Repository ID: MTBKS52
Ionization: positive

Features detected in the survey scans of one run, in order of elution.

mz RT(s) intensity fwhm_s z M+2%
355.283 1037 4.7e1 9 - -
393.291 1037 2.6e1 5 - -
530.851 1037 2.3e1 8 - -
707.477 1037 1.5e1 5 - -
543.564 1037 1.2e1 6 - -
537.514 1037 6.2e1 15 - -
591.567 1037 6.0e1 10 - -
647.632 1037 5.8e1 10 - -
498.500 1037 4.8e1 4 - -
589.541 1037 4.8e1 9 - -
559.498 1037 3.8e1 5 - -
706.712 1037 3.8e1 5 - -
691.682 1037 3.1e1 3 - -
497.479 1037 2.7e1 10 - -
744.729 1037 2.4e1 6 - -
748.751 1037 1.9e1 4 - -
721.751 1037 1.7e1 3 - -
462.408 1037 1.4e1 7 - -
607.604 1038 6.6e1 5 - -
770.852 1038 5.4e1 5 - -
692.707 1038 5.0e1 7 - -
555.566 1038 4.9e1 11 - -
670.617 1038 4.6e1 6 - -
478.439 1038 3.5e1 3 - -
679.689 1038 3.1e1 4 - -
974.824 1038 2.8e1 5 - -
685.640 1038 2.3e1 7 - -
479.448 1038 1.8e1 5 - -
583.472 1038 1.4e1 4 - -
619.587 1038 6.5e1 4 - -
508.480 1038 5.9e1 9 - -
561.513 1038 5.1e1 5 - -
569.576 1038 5.0e1 4 - -
716.703 1038 3.8e1 5 - -
401.934 1038 3.7e1 7 - -
480.452 1038 3.4e1 11 - -
731.705 1038 1.9e1 4 - -
773.809 1038 1.6e1 9 - -
617.577 1039 5.1e1 12 - -
802.780 1039 3.5e1 4 - -
509.485 1039 3.3e1 16 - -
500.520 1039 2.4e1 5 - -
469.922 1039 5.1e1 6 - -
675.654 1039 3.9e1 3 - -
760.771 1039 2.0e1 4 - -
496.479 1040 5.7e1 4 - -
645.611 1040 4.2e1 12 - -
556.567 1040 4.1e1 4 - -
545.468 1040 2.6e1 5 - -
464.419 1040 1.8e1 5 - -
149.935 1040 1.5e1 7 - -
642.598 1040 6.0e1 8 - -
677.665 1040 3.5e1 3 - -
809.845 1040 2.8e1 10 - -
454.434 1040 1.8e1 4 - -
750.530 1040 1.5e1 4 - -
686.664 1041 5.2e1 4 - -
539.534 1041 4.8e1 8 - -
528.549 1041 3.6e1 6 - -
673.900 1041 3.4e1 8 - -
906.803 1041 3.3e1 7 - -
693.702 1041 3.1e1 12 - -
103.956 1041 2.7e1 14 - -
505.448 1041 2.3e1 8 - -
541.428 1041 1.6e1 6 - -
600.541 1041 5.8e1 7 - -
532.472 1041 5.8e1 3 - -
523.498 1041 4.5e1 21 - -
741.878 1041 3.4e1 16 - -
442.433 1041 2.3e1 4 - -
838.821 1042 4.5e1 3 - -
669.621 1042 2.3e1 5 - -
424.376 1042 2.1e1 4 - -
614.560 1042 6.6e1 20 - -
546.495 1042 5.5e1 17 - -
535.498 1042 4.8e1 32 - -
466.432 1042 2.8e1 7 - -
506.472 1043 5.0e1 14 - -
498.492 1043 4.6e1 4 - -
714.681 1043 4.1e1 7 - -
673.881 1043 3.1e1 7 - -
763.516 1043 3.0e1 9 - -
717.715 1043 2.4e1 4 - -
591.561 1043 6.1e1 17 - -
615.562 1043 4.5e1 10 - -
518.472 1043 3.8e1 9 - -
570.484 1043 3.6e1 9 - -
613.554 1043 2.7e1 3 - -
772.776 1043 1.6e1 4 - -
690.680 1044 6.7e1 8 - -
635.625 1044 6.4e1 7 - -
656.607 1044 5.6e1 28 - -
575.528 1044 4.8e1 9 - -
605.890 1044 3.7e1 5 - -
640.576 1044 3.1e1 5 - -
938.758 1044 2.5e1 12 - -
520.485 1044 5.7e1 9 - -
556.572 1044 5.5e1 3 - -
734.789 1044 4.1e1 7 - -
573.511 1044 3.6e1 6 - -
509.491 1044 3.0e1 5 - -
666.797 1044 2.4e1 5 - -
326.879 1044 2.2e1 8 - -
465.425 1044 1.5e1 3 - -
649.635 1045 6.4e1 11 - -
443.337 1045 5.6e1 7 - -
542.554 1045 4.7e1 4 - -
587.534 1045 3.2e1 5 - -
517.455 1045 2.0e1 4 - -
701.399 1045 1.3e1 3 - -
537.519 1045 4.7e1 9 - -
484.478 1045 4.2e1 6 - -
559.502 1045 3.9e1 6 - -
653.668 1045 3.4e1 4 - -
478.437 1045 2.6e1 2 - -
462.849 1045 2.0e1 12 - -
592.818 1045 1.6e1 5 - -
472.489 1045 1.6e1 8 - -
583.599 1046 5.7e1 9 - -
487.358 1046 5.1e1 6 - -
537.912 1046 3.9e1 6 - -
587.518 1046 3.4e1 8 - -
974.807 1046 2.9e1 5 - -
103.959 1046 2.4e1 2 - -
708.500 1046 2.0e1 4 - -
508.490 1046 5.4e1 6 - -
598.622 1046 5.0e1 4 - -
528.543 1046 4.3e1 3 - -
870.788 1046 2.7e1 4 - -
733.547 1046 2.6e1 4 - -
186.148 1046 2.5e1 9 - -
486.387 1046 1.6e1 4 - -
733.744 1046 1.6e1 4 - -
709.515 1046 1.1e1 11 - -
563.526 1047 5.9e1 11 - -
539.526 1047 5.5e1 5 - -
684.641 1047 5.4e1 16 - -
544.489 1047 4.3e1 9 - -
573.502 1047 3.4e1 4 - -
486.510 1047 2.8e1 5 - -
720.734 1047 2.7e1 9 - -
745.709 1047 1.8e1 5 - -
551.534 1047 5.4e1 12 - -
597.610 1047 5.3e1 12 - -
589.542 1047 4.8e1 4 - -
525.509 1047 4.3e1 8 - -
838.843 1047 4.1e1 6 - -
601.533 1047 3.7e1 3 - -
626.563 1047 3.6e1 3 - -
504.458 1047 3.1e1 8 - -
519.462 1047 3.0e1 5 - -
699.651 1047 2.3e1 5 - -
304.974 1047 2.2e1 12 - -
136.022 1047 1.5e1 3 - -
674.647 1048 6.9e1 4 - -
668.613 1048 3.7e1 3 - -
561.508 1048 3.4e1 4 - -
671.615 1048 3.1e1 5 - -
657.612 1048 2.9e1 3 - -
689.524 1048 2.5e1 4 - -
407.326 1048 2.2e1 6 - -
571.603 1048 2.2e1 4 - -
762.798 1048 1.6e1 4 - -
128.954 1048 1.2e1 4 - -
635.633 1048 6.5e1 4 - -
619.590 1048 5.3e1 9 - -
661.643 1048 4.7e1 12 - -
558.500 1048 4.4e1 14 - -
401.943 1048 3.7e1 6 - -
541.556 1048 3.5e1 9 - -
530.837 1048 3.4e1 9 - -
484.488 1048 3.4e1 5 - -
468.451 1048 2.7e1 3 - -
701.671 1048 2.5e1 7 - -
640.678 1048 2.3e1 5 - -
454.433 1048 2.0e1 9 - -
1013.824 1048 1.8e1 5 - -
747.738 1048 1.3e1 6 - -
565.544 1049 5.8e1 4 - -
702.681 1049 5.2e1 10 - -
494.466 1049 4.9e1 10 - -
527.534 1049 4.2e1 7 - -
712.669 1049 3.0e1 9 - -
478.428 1049 2.5e1 13 - -
481.462 1049 2.4e1 6 - -
627.668 1049 1.5e1 6 - -
672.630 1049 6.6e1 10 - -
532.481 1049 5.0e1 11 - -
584.600 1049 4.7e1 11 - -
640.575 1049 4.5e1 3 - -
639.653 1049 4.1e1 12 - -
530.465 1049 3.5e1 13 - -
528.547 1049 2.9e1 3 - -
313.229 1049 1.8e1 4 - -
690.528 1049 1.3e1 5 - -
770.847 1050 6.3e1 10 - -
520.477 1050 5.3e1 12 - -
631.593 1050 4.8e1 8 - -
670.625 1050 4.7e1 13 - -
509.481 1050 4.4e1 6 - -
129.988 1050 4.3e1 27 - -
673.888 1050 3.3e1 4 - -
629.579 1050 3.2e1 6 - -
627.545 1050 2.4e1 5 - -
773.790 1050 1.8e1 7 - -
529.535 1050 1.5e1 11 - -
633.610 1050 6.9e1 4 - -
544.477 1050 4.6e1 4 - -
688.678 1051 6.9e1 19 1 -
567.571 1051 6.8e1 4 - -
579.562 1051 6.1e1 7 - -
600.544 1051 6.0e1 11 - -
692.701 1051 5.4e1 4 - -
700.665 1051 4.2e1 13 - -
573.513 1051 4.2e1 3 - -
497.484 1051 3.4e1 7 - -
401.928 1051 3.1e1 4 - -
500.513 1051 2.8e1 5 - -
1042.795 1051 2.5e1 9 - -
464.424 1051 2.3e1 3 - -
695.711 1051 1.7e1 6 - -
586.536 1051 6.5e1 10 - -
557.467 1051 3.6e1 4 - -
717.706 1051 2.5e1 10 - -
1074.727 1051 1.5e1 6 - -
510.499 1052 6.9e1 20 - -
678.687 1052 6.7e1 7 1 -
498.495 1052 5.6e1 8 - -
686.651 1052 5.3e1 4 - -
628.585 1052 4.9e1 7 - -
617.582 1052 4.9e1 7 - -
533.471 1052 3.7e1 6 - -
698.653 1052 3.6e1 5 - -
657.615 1052 3.0e1 5 - -
495.465 1052 2.5e1 9 - -
736.782 1052 1.9e1 3 - -
440.426 1052 1.9e1 4 - -
541.422 1052 1.4e1 5 - -
273.168 1052 1.2e1 6 - -
512.516 1052 6.0e1 11 - -
565.550 1052 5.5e1 5 - -
603.549 1052 4.8e1 3 - -
589.553 1052 4.7e1 8 - -
406.331 1052 4.1e1 15 - -
513.419 1052 3.8e1 4 1 -
559.483 1052 3.8e1 6 - -
673.872 1052 2.9e1 5 - -
809.860 1052 2.6e1 6 - -
435.350 1052 1.8e1 3 - -
642.593 1053 5.9e1 9 - -
572.511 1053 5.1e1 6 - -
694.706 1053 3.8e1 6 - -
509.490 1053 2.7e1 4 - -
527.541 1053 2.7e1 4 - -
742.711 1053 2.4e1 4 - -
571.477 1053 2.4e1 9 - -
669.621 1053 1.7e1 5 - -
170.099 1053 1.7e1 4 - -
754.719 1053 1.4e1 4 - -
553.551 1053 6.7e1 10 - -
666.686 1053 6.4e1 5 - -
732.728 1053 3.1e1 6 - -
511.498 1053 3.0e1 5 - -
341.272 1053 2.4e1 3 - -
495.474 1053 2.1e1 4 - -
472.483 1053 1.9e1 8 - -
504.443 1054 2.5e1 7 - -
456.453 1054 2.1e1 9 - -
603.560 1054 5.2e1 6 - -
639.652 1054 3.9e1 3 - -
326.880 1054 2.9e1 3 - -
519.472 1054 2.8e1 4 - -
530.852 1054 2.4e1 10 - -
355.278 1054 2.3e1 3 - -
507.470 1054 2.0e1 5 - -
555.560 1055 4.6e1 11 - -
675.639 1055 4.2e1 6 - -
338.346 1055 3.0e1 5 - -
667.688 1055 2.3e1 5 - -
467.430 1055 1.2e1 3 - -
583.874 1055 1.2e1 4 - -
107.966 1055 1.2e1 6 - -
595.584 1055 6.6e1 9 - -
661.639 1055 3.6e1 5 - -
706.716 1055 3.4e1 5 - -
877.861 1055 2.7e1 4 - -
808.815 1055 1.3e1 5 - -
589.537 1056 3.9e1 6 - -
105.951 1056 3.0e1 5 - -
294.941 1056 2.4e1 4 - -
766.734 1056 1.6e1 3 - -
676.674 1056 6.3e1 3 - -
621.606 1056 6.2e1 9 - -
186.150 1056 3.3e1 6 - -
524.508 1057 6.6e1 5 - -
469.104 1057 5.2e1 3 - -
469.927 1057 5.2e1 16 - -
484.482 1057 2.8e1 4 - -
102.128 1057 2.8e1 8 - -
149.932 1057 2.1e1 6 - -
633.617 1057 5.2e1 5 - -
734.793 1057 5.1e1 5 - -
413.273 1057 4.7e1 13 - -
663.647 1057 4.1e1 9 - -
369.293 1057 1.4e1 7 - -
457.343 1057 1.2e1 4 - -
649.647 1058 5.0e1 7 - -
647.611 1058 4.3e1 6 - -
877.836 1058 3.8e1 6 - -
1032.766 1058 1.7e1 3 - -
796.774 1058 1.4e1 4 - -
217.109 1058 1.3e1 3 - -
984.804 1058 1.1e1 5 - -
579.555 1058 5.7e1 4 - -
625.636 1058 2.7e1 3 - -
907.833 1058 2.6e1 10 - -
571.569 1058 1.8e1 5 - -
1246.759 1059 5.8e1 10 - -
802.783 1059 5.5e1 12 - -
551.530 1059 3.8e1 3 - -
105.956 1059 2.5e1 5 - -
871.773 1059 2.2e1 8 - -
493.450 1059 2.0e1 4 - -
577.535 1059 5.4e1 5 - -
938.759 1059 5.0e1 7 - -
628.574 1059 4.8e1 5 - -
494.462 1059 3.3e1 8 - -
712.660 1059 2.9e1 5 - -
1111.775 1059 2.9e1 3 - -
487.359 1059 2.7e1 4 - -
693.693 1059 2.7e1 8 - -
699.657 1059 2.2e1 3 - -
422.332 1059 1.9e1 6 - -
1346.680 1059 1.8e1 4 - -
945.830 1060 3.8e1 8 - -
446.887 1060 2.6e1 8 - -
447.905 1060 2.0e1 4 - -
526.536 1060 5.1e1 5 - -
633.605 1060 5.1e1 3 - -
690.689 1060 4.8e1 5 - -
627.536 1060 1.8e1 6 - -
616.581 1061 7.0e1 6 - -
658.622 1061 6.5e1 7 - -
674.663 1061 5.8e1 3 - -
673.880 1061 4.9e1 9 - -
525.511 1061 4.2e1 6 - -
706.703 1061 4.1e1 2 - -
1013.814 1061 3.5e1 7 - -
490.442 1061 2.0e1 4 - -
1179.757 1061 1.9e1 5 - -
515.890 1061 1.7e1 4 - -
741.872 1061 5.3e1 7 - -
581.578 1061 5.2e1 6 - -
532.482 1061 4.3e1 7 - -
870.781 1061 3.8e1 7 - -
401.931 1061 3.5e1 6 - -
1278.703 1061 3.3e1 8 - -
719.703 1061 2.5e1 2 - -
1285.767 1061 2.4e1 5 - -
582.856 1061 2.0e1 5 - -
923.820 1061 1.9e1 4 - -
524.520 1062 7.1e1 3 - -
575.525 1062 4.7e1 3 - -
506.474 1062 4.4e1 7 - -
631.589 1062 4.0e1 3 - -
1450.718 1062 3.1e1 7 - -
703.683 1062 3.0e1 8 - -
786.819 1062 2.8e1 5 - -
462.853 1062 1.4e1 7 - -
355.280 1062 1.3e1 4 - -
629.570 1062 3.5e1 7 - -
1081.810 1062 3.0e1 6 - -
730.716 1062 2.9e1 4 - -
421.333 1062 2.7e1 7 - -
1043.802 1062 1.7e1 3 - -
378.906 1062 1.1e1 4 - -
678.683 1063 6.1e1 10 - -
572.515 1063 5.1e1 3 - -
734.789 1063 5.0e1 5 - -
496.479 1063 4.4e1 6 - -
544.480 1063 3.9e1 6 - -
722.752 1063 2.0e1 3 - -
338.346 1063 1.8e1 4 - -
522.496 1063 6.5e1 12 - -
579.559 1063 6.4e1 5 - -
525.519 1063 4.4e1 7 - -
651.669 1063 4.0e1 8 - -
645.601 1063 3.8e1 5 - -
547.494 1063 3.8e1 4 - -
708.723 1063 3.7e1 4 - -
643.589 1063 3.5e1 3 - -
691.682 1063 3.4e1 6 - -
587.521 1063 3.3e1 14 - -
671.623 1063 2.9e1 6 - -
732.723 1063 2.9e1 6 - -
666.820 1063 2.4e1 6 - -
808.817 1063 2.4e1 5 - -
469.925 1064 5.7e1 6 - -
553.547 1064 5.1e1 9 - -
546.497 1064 4.8e1 6 - -
